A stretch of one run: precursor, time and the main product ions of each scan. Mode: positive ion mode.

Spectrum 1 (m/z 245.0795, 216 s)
245.078 100
232.115 1
232.039 2
231.116 1
229.078 1
224.088 1
223.049 2
218.071 2
217.032 1
209.109 2
207.072 2
205.058 1
198.196 2
193.109 2
191.066 2
183.053 2
182.069 1
181.096 3
172.121 1
154.064 2
153.093 2
147.141 1
124.090 3
120.082 4
119.074 1
110.077 2
101.965 1
98.046 1

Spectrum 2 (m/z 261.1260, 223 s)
261.129 100
244.085 9
237.108 7
233.174 5
230.778 11
219.106 7
215.025 5
203.109 6
203.038 13
201.007 8
194.101 8
167.078 9
156.083 6
155.083 17
154.076 10
147.057 7
137.076 7
136.084 25
128.959 7
120.080 7
116.969 10
113.967 7
107.043 11
101.069 7
98.056 14

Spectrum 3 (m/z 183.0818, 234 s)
183.084 52
181.006 9
180.017 5
170.068 8
165.103 8
165.001 6
162.009 5
161.969 6
158.939 10
155.120 12
154.139 7
145.057 6
140.071 8
138.088 5
128.122 8
123.090 6
122.092 5
120.979 6
118.063 5
117.983 7
111.040 6
105.033 100
105.008 9
96.971 5
95.045 6
86.976 5
86.097 14
84.957 7

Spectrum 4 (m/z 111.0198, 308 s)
109.019 11
108.022 6
107.012 10
106.015 48
100.011 6
99.014 6
98.005 8
97.010 100
96.008 5
88.023 7
88.008 13
87.005 28
79.001 4

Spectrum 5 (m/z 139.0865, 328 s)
139.084 100
122.070 9
121.076 10
121.047 23
121.019 6
120.942 6
118.943 12
114.953 10
109.078 21
106.034 34
98.986 16
96.972 11
82.027 29

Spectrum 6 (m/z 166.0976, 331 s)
166.100 100
163.060 8
160.032 10
150.058 9
149.073 4
145.064 16
128.986 7
125.977 6
125.083 9
124.086 85
121.081 8
107.061 9
102.973 18
84.960 34
84.044 9
80.052 10

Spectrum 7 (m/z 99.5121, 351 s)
97.011 100
89.001 25
88.006 27
80.971 10

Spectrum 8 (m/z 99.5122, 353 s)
97.113 12
97.091 13
97.029 15
97.009 100
89.001 9
88.004 19

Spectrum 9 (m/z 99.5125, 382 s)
98.012 19
97.009 100
89.001 25
88.004 45
78.999 15

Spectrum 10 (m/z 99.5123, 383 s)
98.007 9
97.009 100
92.946 11
89.002 14
88.025 10
88.001 16
87.984 10

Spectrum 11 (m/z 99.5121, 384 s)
97.011 97
88.003 100
78.999 55

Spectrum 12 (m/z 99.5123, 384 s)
97.011 100
93.991 8
92.948 8
88.004 49
80.971 10

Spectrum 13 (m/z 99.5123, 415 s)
98.000 27
97.009 100
92.949 7
91.004 12
89.002 7
88.005 36

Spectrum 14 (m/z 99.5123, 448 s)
98.005 24
97.039 20
97.010 100
88.005 21

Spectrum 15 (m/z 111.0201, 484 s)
106.015 77
98.009 6
97.065 5
97.037 4
97.010 100
96.969 5
89.003 13
88.006 16
78.999 3

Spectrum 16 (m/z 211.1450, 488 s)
211.147 100
183.138 6
182.092 5
170.084 7
168.138 7
168.076 12
165.102 6
161.988 5
155.159 5
155.074 4
151.140 7
151.060 5
138.128 6
136.103 8
114.091 11
100.078 9
86.096 16
85.039 5

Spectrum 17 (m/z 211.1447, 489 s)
211.148 100
175.990 4
169.100 6
168.081 16
138.084 6
114.086 6
98.059 7
86.095 20
83.066 7

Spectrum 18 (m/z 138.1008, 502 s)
138.103 100
121.076 21
120.033 10
116.974 8
110.079 8
80.949 5
80.926 5
80.050 7

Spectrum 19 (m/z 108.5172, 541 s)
108.085 100
108.054 32

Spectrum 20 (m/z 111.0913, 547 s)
111.090 91
106.015 76
101.012 29
100.014 28
98.008 62
97.009 30
88.004 100

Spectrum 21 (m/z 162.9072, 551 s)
162.905 36
151.959 42
148.086 82
145.081 55
135.100 29
123.089 55
120.066 22
119.066 42
111.058 33
110.084 100

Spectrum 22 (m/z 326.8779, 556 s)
325.261 11
325.204 6
325.161 7
311.224 6
281.099 11
280.906 9
279.899 10
279.890 6
266.144 6
265.057 8
258.104 10
245.244 13
243.883 7
230.868 10
203.985 9
187.230 10
185.165 8
174.113 10
166.095 7
162.932 5
162.798 5
159.965 7
158.945 6
90.977 100

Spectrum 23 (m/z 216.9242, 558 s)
215.257 20
215.130 8
211.968 7
202.016 7
201.118 6
201.083 7
200.122 14
194.018 8
191.125 6
176.948 6
176.083 8
173.124 8
171.948 6
170.093 7
169.930 7
160.091 11
158.029 6
157.163 6
153.119 6
151.943 11
149.087 8
148.983 10
148.071 6
145.079 6
124.080 8
90.978 19
82.944 6
80.947 100

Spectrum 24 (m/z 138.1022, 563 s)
138.104 100
135.057 5
120.056 7
119.061 4
96.084 4

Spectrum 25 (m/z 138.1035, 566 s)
138.105 100
120.050 10
97.074 13
96.056 7
81.055 7

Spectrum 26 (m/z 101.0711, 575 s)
101.070 100
89.002 8

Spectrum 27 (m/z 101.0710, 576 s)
101.106 11
101.071 100

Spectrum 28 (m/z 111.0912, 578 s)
111.090 100
106.010 12
97.009 16

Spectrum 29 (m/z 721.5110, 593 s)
721.509 4
686.441 23
685.439 100
665.459 3
663.457 12
496.265 6
495.272 9
439.206 11
327.085 4

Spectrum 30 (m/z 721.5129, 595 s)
721.508 3
686.447 19
685.442 100
664.470 7
663.461 17
607.411 5
496.269 6
495.271 14
383.140 5
251.044 4
158.966 3

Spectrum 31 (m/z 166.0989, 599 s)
166.102 87
151.088 4
150.101 3
149.062 6
148.084 28
136.096 4
135.082 4
132.080 3
129.043 3
126.081 6
125.110 3
125.079 24
124.087 100
123.090 4
118.066 5
117.056 6
108.050 3
107.062 17
83.050 5
82.064 4
81.041 6

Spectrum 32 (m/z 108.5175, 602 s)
97.009 100
96.938 7
96.010 13
93.957 16
88.004 26
87.001 12
77.998 11

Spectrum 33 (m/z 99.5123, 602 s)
98.006 13
97.010 100
96.009 9
89.000 12
88.005 39
87.002 4
83.997 3
79.001 5

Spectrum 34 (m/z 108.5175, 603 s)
107.015 16
106.016 12
105.019 14
99.948 6
99.013 7
98.013 14
97.010 33
96.011 69
95.013 15
88.005 9
87.980 4
87.037 3
87.004 100
86.005 6

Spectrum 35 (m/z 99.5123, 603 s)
98.010 4
97.009 100
96.009 7
89.001 7
88.005 33
87.004 18

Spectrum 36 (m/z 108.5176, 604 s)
107.013 5
106.015 7
105.014 8
97.010 7
96.101 4
96.009 97
95.982 3
95.010 4
87.005 100
86.006 10
77.998 13

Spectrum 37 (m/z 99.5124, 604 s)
98.007 12
97.009 100
96.010 38
90.949 6
88.026 7
88.005 34
87.075 4
87.004 49
79.000 9
77.997 7

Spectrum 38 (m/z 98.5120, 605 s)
97.010 23
96.009 71
88.022 5
88.005 5
87.004 100
86.005 8
77.998 6

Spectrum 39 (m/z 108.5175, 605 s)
105.015 22
104.017 6
102.855 4
99.947 6
99.013 6
96.009 81
95.011 11
94.990 3
87.004 100
86.006 21
78.000 6

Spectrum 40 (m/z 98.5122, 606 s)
97.010 8
96.009 63
95.012 5
87.004 100
77.996 3

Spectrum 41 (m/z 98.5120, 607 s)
97.008 9
96.009 100
90.950 6
88.952 4
87.003 93
77.999 3

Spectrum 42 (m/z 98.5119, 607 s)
97.010 12
96.009 100
90.946 5
87.004 100
77.999 3

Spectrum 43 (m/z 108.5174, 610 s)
106.016 3
105.014 17
99.947 4
99.013 7
97.030 3
97.014 3
96.009 92
95.932 4
95.011 12
87.004 100
86.006 14
77.996 3

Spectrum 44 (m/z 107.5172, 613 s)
105.016 27
104.940 7
104.017 9
100.939 5
96.009 42
95.012 70
90.948 7
89.940 6
88.951 8
88.929 6
87.966 7
87.004 67
86.007 100
77.001 9

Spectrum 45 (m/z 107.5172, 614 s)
104.036 10
104.013 30
99.942 15
99.010 15
98.015 45
97.956 17
96.010 56
95.010 100
90.933 9
89.963 21
88.931 12
88.906 9
87.004 29
86.107 16
86.006 91
77.998 35

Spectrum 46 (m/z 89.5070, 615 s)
87.004 100
86.007 6
77.998 6

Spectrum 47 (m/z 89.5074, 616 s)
87.004 100
77.999 6

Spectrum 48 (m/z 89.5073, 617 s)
87.004 100
86.007 6
77.998 5

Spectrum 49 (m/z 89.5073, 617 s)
87.004 100
86.006 5
77.998 7

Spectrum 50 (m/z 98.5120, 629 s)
97.001 4
96.009 66
90.948 5
87.004 100
77.998 3
74.977 3

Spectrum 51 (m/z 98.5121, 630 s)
96.009 100
95.011 5
90.950 4
87.003 56
77.999 8

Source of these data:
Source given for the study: Escherichia coli
Mass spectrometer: maXis 4G
This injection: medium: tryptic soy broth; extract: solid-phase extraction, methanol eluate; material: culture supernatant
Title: AMG Bloom Attack
